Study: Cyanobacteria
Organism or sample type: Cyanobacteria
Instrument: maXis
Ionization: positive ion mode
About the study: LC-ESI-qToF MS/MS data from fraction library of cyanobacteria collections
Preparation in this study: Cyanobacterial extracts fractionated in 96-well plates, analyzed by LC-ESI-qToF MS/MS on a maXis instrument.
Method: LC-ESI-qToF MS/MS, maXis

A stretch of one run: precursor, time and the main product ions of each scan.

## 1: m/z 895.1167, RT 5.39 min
613.0620 7
596.4899 6
482.0572 7
481.0472 6
480.0646 14
480.0276 22
479.8638 6
479.0335 16
478.0291 71
477.0368 32
476.0322 100
448.1024 16
447.1045 11
446.1035 55
444.0846 10
442.0553 25
441.0648 12
440.0532 30
412.1316 7
410.1266 49
374.3929 5
287.1880 6

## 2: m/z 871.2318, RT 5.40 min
451.1081 6
450.1042 40
449.1033 24
448.1015 88
447.1055 24
446.1028 100
444.0777 6
414.1314 6
413.1277 6
412.1265 30
411.1245 9
410.1276 39
374.1543 5

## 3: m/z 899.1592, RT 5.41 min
482.0637 11
481.0699 4
481.0279 4
480.0261 28
479.0333 19
478.0302 84
477.0342 20
476.0335 100
450.1067 15
449.1054 17
448.1008 72
447.1002 16
446.1029 86
445.0924 4
444.0800 13
443.0735 5
442.0641 9
413.1243 6
412.1270 17
411.1299 9
410.1271 41
408.1111 6

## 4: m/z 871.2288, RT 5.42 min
484.0649 5
481.0416 7
480.0285 7
478.0326 18
452.1077 6
451.1037 15
450.0991 39
449.1027 31
448.1007 100
447.1039 24
446.1023 100
445.0870 8
444.0803 12
442.0699 7
415.1354 8
414.1353 16
413.1276 11
412.1271 22
411.1290 7
410.1258 49
408.1163 5
376.1444 6

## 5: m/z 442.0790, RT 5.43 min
442.0743 100
424.1023 14
423.3157 14
412.1298 13
410.1248 43
409.1183 14
408.1114 43
407.1028 16
406.2078 17
372.1349 20
367.1631 13
365.1108 19
364.1174 15
362.2324 14
347.6510 16
346.1640 17
345.2335 18
345.1284 14
261.8727 14
246.9854 13
236.0431 15
171.0992 15

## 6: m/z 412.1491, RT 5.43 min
410.1234 100
378.0762 38
366.0835 41
356.0130 48
354.0293 43
353.0862 51
332.1275 39
325.1439 42
307.1604 63
300.9346 40
291.1617 64
284.0368 42
261.1517 45
253.1951 38
196.0413 46
189.9449 38
188.0981 40
165.0437 38
164.0021 37
156.0543 37
144.0784 42
131.9922 37

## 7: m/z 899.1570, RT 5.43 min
482.0240 5
481.0320 9
480.0321 56
479.0302 21
478.0294 96
477.0367 24
476.0325 100
450.0981 6
449.1019 6
448.1003 52
447.1031 17
446.0996 68
445.0880 7
444.0839 40
443.0693 9
442.0629 14
440.0565 8
413.1257 5
412.1206 15
411.1266 10
410.1273 28
408.1114 6

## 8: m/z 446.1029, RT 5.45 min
444.0833 100
443.0731 5
412.1280 7
411.1240 6
410.1186 17
409.1175 9
408.1122 14
372.1357 7

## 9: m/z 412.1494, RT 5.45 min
410.1966 61
410.1221 84
393.3350 46
392.0650 53
389.1412 38
376.1651 100
372.1588 40
365.1130 46
327.1849 38
310.1849 42
305.1232 40
240.1398 44
223.1165 44
221.0286 40
204.1830 40
201.0102 38
199.0006 40
178.9477 38
170.9221 46
146.0704 38
129.0745 48
93.0665 39

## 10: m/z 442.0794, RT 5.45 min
442.0729 100
424.0981 11
410.1180 37
409.1181 13
408.1099 45
392.0802 12
387.2368 8
372.1318 26
366.1062 9
361.2336 8
355.1760 7
345.2342 17
338.1422 8
334.9590 8
321.2854 10
318.1041 8
305.8363 7
293.2067 17
278.0345 8
269.0126 7
243.9016 7
193.0017 9

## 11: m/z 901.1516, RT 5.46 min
482.0229 9
481.0295 11
480.0278 45
479.0334 24
478.0311 100
477.0371 12
476.0342 59
449.1004 5
448.0921 24
447.0852 11
446.0872 53
445.0920 10
444.0852 57
442.0648 8
440.0565 11
410.1130 6
408.1096 11
372.1368 4

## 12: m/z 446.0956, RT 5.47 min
444.0859 100
412.1088 4
411.1194 6
410.1121 10
409.1109 7
408.1096 30
374.1372 4
373.1333 5
372.1339 11
